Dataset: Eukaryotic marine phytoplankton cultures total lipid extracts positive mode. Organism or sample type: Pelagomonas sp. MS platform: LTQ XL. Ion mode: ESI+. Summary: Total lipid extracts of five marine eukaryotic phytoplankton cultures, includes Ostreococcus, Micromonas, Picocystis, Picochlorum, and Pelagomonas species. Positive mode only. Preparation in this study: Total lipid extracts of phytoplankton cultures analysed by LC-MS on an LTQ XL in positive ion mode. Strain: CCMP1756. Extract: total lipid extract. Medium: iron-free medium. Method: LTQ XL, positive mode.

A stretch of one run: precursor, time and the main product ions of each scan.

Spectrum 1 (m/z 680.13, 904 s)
mzs <- c(307.2729, 441.9695, 443.0441, 444.0541, 485.1183, 560.9025, 565.6294, 573.6258, 575.4150, 579.5971, 580.6998, 590.3808, 592.1896, 605.3167, 607.2418, 617.9631, 619.0659, 620.5592, 621.5048, 622.5795, 623.4295, 624.5953, 633.2728, 635.8880, 636.7349, 644.1547, 645.0849, 647.1932, 648.3918, 660.4240, 661.3714, 662.3677, 663.3504, 665.6114, 667.7094, 670.1171)
intensities <- c(5, 30, 42, 12, 5, 6, 5, 5, 8, 5, 5, 6, 10, 10, 5, 7, 51, 12, 9, 9, 28, 8, 6, 13, 11, 100, 12, 6, 12, 9, 84, 34, 16, 9, 13, 10)

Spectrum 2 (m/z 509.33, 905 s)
mzs <- c(177.1423, 182.9803, 221.1442, 227.0385, 265.1246, 271.1226, 283.1922, 309.1612, 315.1190, 327.2149, 421.4364, 465.3253)
intensities <- c(10, 4, 12, 5, 4, 4, 6, 6, 18, 100, 12, 5)

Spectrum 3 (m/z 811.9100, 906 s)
mzs <- c(559.8424, 575.9868, 617.9371, 618.9236)
intensities <- c(8, 21, 100, 12)

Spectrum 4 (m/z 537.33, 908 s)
mzs <- c(177.1084, 221.1427, 239.0922, 255.2202, 265.0332, 283.2507, 299.1737, 309.0851, 327.3033, 343.1999, 405.4329, 449.4100, 493.3604)
intensities <- c(24, 19, 9, 25, 10, 8, 36, 10, 100, 61, 4, 28, 18)

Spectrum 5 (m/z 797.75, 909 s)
mzs <- c(227.2449, 495.4562, 509.5342, 517.3174, 518.4379, 519.1935, 521.2532, 522.2756, 523.5402, 524.4724, 535.8055, 537.5237, 544.5152, 551.5551, 603.2037, 604.7477, 625.4561, 675.1121, 676.5826, 677.4982, 705.0628, 712.6375, 735.9874, 736.7496, 750.4985, 753.6319, 761.3615, 762.3701, 764.2808, 765.5715, 778.4573, 779.7007, 780.5721, 783.5909, 784.4244, 786.5399)
intensities <- c(20, 27, 9, 18, 28, 7, 19, 21, 100, 10, 9, 30, 6, 39, 11, 10, 7, 6, 19, 7, 25, 8, 11, 12, 11, 11, 10, 7, 9, 10, 32, 50, 10, 7, 8, 10)

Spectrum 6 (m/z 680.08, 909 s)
mzs <- c(307.3462, 441.9754, 443.0588, 444.1030, 485.0309, 506.4857, 539.5872, 561.0168, 567.3552, 573.4826, 575.3994, 595.5621, 605.4448, 618.1769, 619.0215, 620.3195, 621.4814, 622.6145, 623.3923, 625.3923, 635.4057, 637.3262, 643.2654, 644.2564, 645.2990, 647.2961, 653.8139, 660.1019, 661.3005, 662.3901, 663.3140, 667.1905, 668.4977, 669.9459, 670.9920, 671.9718)
intensities <- c(7, 31, 35, 7, 7, 12, 9, 5, 12, 6, 8, 9, 8, 8, 39, 16, 7, 9, 20, 6, 9, 5, 38, 83, 8, 14, 9, 7, 100, 26, 12, 7, 10, 12, 9, 7)

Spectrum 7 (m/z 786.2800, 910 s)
mzs <- c(508.2378, 511.2682, 540.0729, 547.4980, 549.7008, 557.5770, 590.7607, 592.0231, 607.5805, 608.7957, 609.4268, 645.2561, 657.1197, 686.4827, 690.9668, 691.8425, 693.9097, 712.5518, 725.8290, 727.2178, 741.4599, 742.5441, 750.6365, 751.3934, 754.2791, 755.0724, 760.4992, 764.7586, 767.5040, 768.4073, 769.0139, 769.6378, 772.9713, 773.7490, 776.2778, 777.8361)
intensities <- c(17, 4, 4, 5, 5, 4, 7, 100, 12, 6, 14, 6, 5, 5, 6, 4, 7, 4, 12, 9, 6, 5, 5, 9, 11, 4, 8, 6, 37, 29, 11, 10, 15, 16, 9, 11)

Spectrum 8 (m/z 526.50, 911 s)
mzs <- c(327.2545, 509.3141, 510.3822)
intensities <- c(18, 100, 21)

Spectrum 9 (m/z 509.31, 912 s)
mzs <- c(177.0581, 221.1530, 227.0380, 239.1209, 265.0071, 271.0937, 309.1550, 315.0594, 327.2574, 421.3679, 465.3858)
intensities <- c(18, 11, 6, 7, 6, 8, 5, 23, 100, 9, 8)

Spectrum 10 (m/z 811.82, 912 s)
mzs <- c(559.8796, 575.9390, 615.9126, 617.9847, 618.9874, 635.8764)
intensities <- c(8, 22, 5, 100, 10, 5)

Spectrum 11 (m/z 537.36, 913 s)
mzs <- c(177.0902, 220.9903, 239.1237, 255.2630, 265.0581, 283.2404, 299.1877, 309.1909, 327.1732, 343.2122, 449.3280, 493.3376)
intensities <- c(23, 21, 10, 33, 11, 9, 32, 6, 100, 59, 29, 15)

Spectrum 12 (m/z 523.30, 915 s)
mzs <- c(176.9986, 220.9066, 239.1252, 241.1280, 265.0362, 283.0728, 285.0788, 309.1278, 327.2650, 329.1469, 391.2497, 435.3238, 479.3877)
intensities <- c(25, 18, 6, 8, 10, 8, 34, 6, 100, 53, 5, 20, 14)

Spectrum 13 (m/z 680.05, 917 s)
mzs <- c(252.2045, 309.2742, 441.9730, 442.9968, 485.2044, 532.8234, 539.3670, 540.1364, 542.8792, 544.3633, 567.3339, 575.4070, 577.8267, 605.4732, 607.2170, 618.2628, 619.0991, 620.3064, 621.3094, 623.3284, 624.5469, 634.8760, 643.0920, 644.2806, 646.4828, 647.3926, 648.2777, 651.5338, 660.0816, 660.6918, 661.3818, 662.4611, 666.8055, 667.8207, 669.9324, 671.3436)
intensities <- c(6, 6, 25, 39, 13, 6, 8, 7, 7, 10, 12, 9, 8, 12, 6, 16, 59, 11, 6, 38, 11, 9, 50, 68, 6, 12, 10, 7, 9, 7, 100, 23, 13, 13, 10, 7)

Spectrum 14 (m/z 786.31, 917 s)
mzs <- c(508.3940, 524.3982, 545.0732, 574.5441, 591.9026, 599.6031, 607.3520, 609.5129, 627.8585, 637.5008, 646.8649, 679.5812, 691.1463, 707.8243, 725.5519, 729.0952, 738.6114, 741.4717, 745.9705, 749.6556, 750.6097, 753.3897, 755.2620, 757.3693, 758.7609, 760.0869, 764.8022, 767.4724, 768.5917, 769.6029, 771.8060, 772.5521, 773.8493, 776.3809, 777.1889)
intensities <- c(5, 5, 5, 6, 100, 5, 6, 5, 4, 6, 6, 4, 11, 5, 17, 5, 5, 6, 5, 7, 8, 7, 5, 6, 6, 6, 5, 27, 35, 11, 6, 8, 22, 22, 22)

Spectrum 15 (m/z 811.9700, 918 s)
mzs <- c(516.8845, 559.8747, 575.9097, 617.8986, 618.9199, 635.8358)
intensities <- c(4, 7, 20, 100, 17, 4)

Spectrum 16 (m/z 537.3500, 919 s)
mzs <- c(177.0754, 221.1194, 239.1046, 255.3017, 265.1779, 283.0627, 299.2324, 309.1404, 327.1789, 343.1177, 449.4241, 493.4355)
intensities <- c(27, 16, 6, 64, 9, 7, 32, 8, 100, 59, 21, 18)

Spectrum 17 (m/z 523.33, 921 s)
mzs <- c(177.0090, 221.1295, 239.1525, 241.0907, 265.1424, 283.1440, 285.1972, 309.2451, 327.2714, 329.1208, 435.3882, 479.2996)
intensities <- c(26, 25, 6, 8, 10, 6, 30, 10, 100, 57, 22, 21)

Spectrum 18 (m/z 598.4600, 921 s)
mzs <- c(265.1266, 285.2329, 329.0925, 523.3440, 563.2325, 581.2751)
intensities <- c(5, 7, 18, 6, 13, 100)

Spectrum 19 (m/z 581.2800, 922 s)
mzs <- c(175.0665, 177.2013, 205.0257, 221.0737, 223.1693, 265.1392, 279.2320, 281.2832, 285.0689, 309.1722, 322.8846, 329.1454, 367.0165, 371.2658, 373.0179, 385.3870, 417.3859, 460.8817, 479.3246, 505.0999, 521.2353, 523.3423, 552.3920, 563.0925)
intensities <- c(6, 13, 4, 16, 5, 21, 7, 9, 48, 24, 4, 100, 18, 16, 6, 6, 5, 10, 14, 35, 5, 33, 4, 64)

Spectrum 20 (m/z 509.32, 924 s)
mzs <- c(177.0892, 221.1496, 226.9874, 239.1836, 265.1047, 271.0440, 283.1579, 309.1678, 315.0529, 327.2036, 421.2586, 465.3455)
intensities <- c(23, 20, 13, 6, 7, 14, 7, 5, 22, 100, 13, 12)

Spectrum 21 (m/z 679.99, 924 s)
mzs <- c(224.1829, 252.0226, 283.0954, 441.8770, 443.0674, 485.1879, 539.5013, 544.3776, 559.8835, 560.9197, 567.3726, 605.4402, 617.9799, 618.9949, 620.2710, 621.3194, 622.6254, 623.3837, 624.4415, 634.9127, 636.1260, 643.2288, 644.2593, 646.1326, 647.3832, 648.3519, 649.5278, 658.0191, 660.4462, 661.3879, 662.5411, 664.4472, 667.0830, 668.2476, 669.8522, 671.7800)
intensities <- c(7, 15, 7, 39, 50, 9, 12, 5, 10, 6, 15, 6, 11, 40, 12, 9, 14, 30, 10, 6, 6, 70, 44, 10, 17, 9, 8, 5, 12, 100, 31, 7, 9, 11, 12, 7)

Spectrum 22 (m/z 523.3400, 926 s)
mzs <- c(177.0764, 221.1575, 239.1658, 241.2305, 265.1158, 283.0789, 285.2255, 309.1348, 327.1915, 329.1586, 435.4023, 479.3881)
intensities <- c(25, 17, 6, 5, 8, 7, 29, 10, 100, 61, 23, 17)

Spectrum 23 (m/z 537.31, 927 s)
mzs <- c(177.1143, 221.1164, 239.1230, 255.2080, 265.1707, 283.1942, 299.2130, 309.1225, 327.2682, 343.0911, 405.3660, 449.3003, 493.4396)
intensities <- c(19, 15, 6, 100, 8, 5, 29, 6, 80, 50, 5, 20, 12)

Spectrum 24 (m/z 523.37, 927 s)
mzs <- c(177.0376, 221.0950, 239.1526, 241.0876, 265.0915, 283.2433, 285.2240, 309.0732, 327.1570, 329.0914, 435.2852, 479.3582, 504.4533, 505.2813)
intensities <- c(28, 16, 6, 7, 11, 9, 33, 10, 100, 50, 27, 24, 4, 7)

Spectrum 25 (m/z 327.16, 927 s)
mzs <- c(133.0843, 177.0452, 221.0183, 239.1942, 283.2009, 309.0916)
intensities <- c(100, 45, 20, 22, 18, 5)

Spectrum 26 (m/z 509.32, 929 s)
mzs <- c(177.0209, 221.1162, 227.1151, 239.1407, 265.1509, 271.2330, 283.1722, 309.2170, 315.0983, 327.1779, 421.3714, 465.3817)
intensities <- c(24, 19, 16, 9, 8, 16, 6, 8, 44, 100, 18, 18)

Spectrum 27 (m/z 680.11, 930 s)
mzs <- c(224.1054, 252.1749, 442.0604, 443.0758, 444.0170, 485.1874, 539.5051, 561.5590, 566.7044, 567.4835, 596.0001, 603.4039, 605.4432, 617.7180, 618.9843, 620.0554, 622.2429, 623.3400, 624.3867, 636.5012, 640.6589, 642.9171, 644.2247, 646.4499, 647.5178, 652.9463, 660.4605, 661.4082, 662.4203, 663.3006, 667.1660, 667.9389, 668.6735, 669.9603, 670.9881, 671.9339)
intensities <- c(11, 18, 18, 44, 6, 8, 5, 5, 6, 5, 7, 6, 5, 9, 48, 12, 10, 41, 8, 7, 6, 12, 36, 9, 9, 6, 14, 100, 43, 16, 9, 12, 12, 13, 8, 9)

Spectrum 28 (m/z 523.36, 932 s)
mzs <- c(177.1037, 221.0255, 239.1603, 241.1956, 265.1555, 283.2057, 285.2007, 309.2435, 327.2287, 329.0969, 435.3609, 479.2875)
intensities <- c(33, 16, 10, 8, 11, 8, 26, 15, 100, 53, 18, 16)

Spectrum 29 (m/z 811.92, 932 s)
mzs <- c(516.9008, 559.9081, 575.9130, 617.9438, 618.8923, 635.9341)
intensities <- c(4, 5, 20, 100, 11, 5)

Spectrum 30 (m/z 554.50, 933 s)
mzs <- c(255.2592, 327.2981, 537.2921, 538.4251)
intensities <- c(11, 5, 100, 14)

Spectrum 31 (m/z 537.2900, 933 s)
mzs <- c(177.0386, 221.0091, 239.1312, 255.2095, 265.2125, 283.1854, 299.1700, 309.1445, 327.1879, 343.0956, 449.3997, 493.3862)
intensities <- c(14, 13, 5, 100, 9, 5, 21, 9, 70, 39, 14, 17)

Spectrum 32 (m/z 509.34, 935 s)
mzs <- c(177.0362, 221.0821, 227.1585, 239.1687, 265.1568, 271.1981, 283.1595, 309.1650, 315.1450, 327.2359, 421.3177, 465.3207)
intensities <- c(21, 16, 18, 6, 7, 20, 6, 7, 41, 100, 18, 13)

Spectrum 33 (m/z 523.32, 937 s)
mzs <- c(177.0081, 221.0878, 239.1684, 241.1902, 265.2297, 283.1534, 285.1292, 309.2118, 327.1444, 329.1884, 435.2860, 478.7563, 479.4514)
intensities <- c(28, 21, 9, 6, 6, 7, 27, 7, 100, 55, 25, 4, 17)

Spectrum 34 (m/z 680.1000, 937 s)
mzs <- c(224.1791, 252.1471, 283.1472, 441.9246, 442.9615, 443.9272, 484.2766, 485.2351, 486.2328, 566.4390, 567.2795, 579.3624, 596.1768, 605.2902, 606.5167, 618.9708, 620.2947, 621.4885, 623.1939, 624.4118, 635.2065, 636.0229, 642.9953, 644.1878, 646.2783, 647.3942, 648.4050, 653.8147, 660.5477, 661.4120, 662.3415, 663.3702, 666.6786, 667.6996, 669.3202, 671.2452)
intensities <- c(12, 23, 9, 20, 39, 8, 10, 8, 8, 6, 8, 6, 6, 6, 6, 58, 18, 13, 42, 12, 8, 9, 10, 22, 6, 11, 7, 7, 23, 100, 40, 21, 8, 18, 10, 12)

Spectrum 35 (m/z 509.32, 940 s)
mzs <- c(177.0362, 221.0810, 227.1901, 239.2081, 265.1573, 271.1876, 283.1169, 309.1374, 315.1837, 327.1854, 421.3885, 465.2653)
intensities <- c(26, 18, 32, 8, 8, 22, 5, 11, 42, 100, 20, 15)

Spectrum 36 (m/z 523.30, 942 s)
mzs <- c(177.0726, 221.1077, 239.1502, 241.1499, 265.1379, 283.1888, 285.1325, 309.1948, 327.1876, 329.0820, 435.3694, 479.3203)
intensities <- c(24, 15, 7, 11, 6, 9, 27, 10, 100, 45, 22, 20)

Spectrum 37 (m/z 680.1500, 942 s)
mzs <- c(224.1674, 252.2478, 283.2671, 440.3688, 441.9115, 443.0978, 485.0218, 530.5369, 544.3889, 560.1884, 565.5258, 567.2640, 574.6065, 577.1765, 605.3732, 606.5589, 618.9656, 620.2676, 621.3304, 623.4019, 624.5038, 635.2888, 640.7597, 644.1783, 647.2751, 648.5170, 655.7353, 660.4057, 661.3943, 662.4621, 663.3655, 665.6541, 667.4321, 669.1577, 670.2185, 672.1666)
intensities <- c(7, 25, 5, 4, 21, 39, 12, 4, 6, 5, 5, 9, 4, 4, 6, 6, 37, 10, 7, 25, 4, 6, 5, 19, 6, 6, 5, 9, 100, 20, 6, 5, 18, 8, 7, 7)

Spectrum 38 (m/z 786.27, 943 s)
mzs <- c(239.1767, 321.1116, 333.2024, 473.2725, 511.5647, 539.1964, 589.5547, 591.3726, 592.0115, 592.9942, 607.5364, 609.7690, 645.6573, 681.4105, 688.2947, 691.2003, 702.4932, 722.2679, 726.2564, 727.3849, 733.8405, 740.6538, 741.5094, 743.3057, 750.5047, 751.4523, 754.2816, 762.0493, 767.6750, 768.6403, 769.4782, 772.4206, 773.4349, 774.1938, 775.1287, 778.2654)
intensities <- c(10, 6, 20, 9, 10, 7, 7, 12, 100, 10, 26, 10, 18, 6, 9, 13, 7, 8, 9, 8, 7, 9, 11, 15, 7, 6, 22, 6, 45, 50, 43, 11, 20, 14, 19, 12)

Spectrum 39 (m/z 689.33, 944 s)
mzs <- c(193.0857, 207.1091, 233.1063, 237.0377, 251.0774, 252.1703, 265.0931, 277.1530, 291.0906, 421.0688, 425.1693, 433.1096, 439.1253, 440.1960, 452.1990, 453.1931, 465.1618, 466.0065, 479.1180, 480.1268, 483.1443, 629.2795, 631.1562, 632.2760, 652.3626, 653.2713, 656.3992, 657.4879, 668.0891, 670.3923, 671.3195, 672.3771, 676.5391, 678.2598, 679.2982, 680.3045)
intensities <- c(30, 17, 7, 34, 100, 10, 45, 13, 11, 12, 37, 6, 56, 10, 12, 12, 36, 7, 47, 11, 28, 8, 96, 34, 10, 13, 6, 7, 6, 22, 21, 7, 14, 6, 8, 12)

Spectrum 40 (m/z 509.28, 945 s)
mzs <- c(177.0812, 221.0580, 227.1786, 239.2065, 265.1649, 271.1905, 283.2480, 309.2067, 315.1146, 327.2515, 421.3544, 465.3831)
intensities <- c(24, 16, 40, 7, 7, 18, 7, 6, 42, 100, 19, 14)
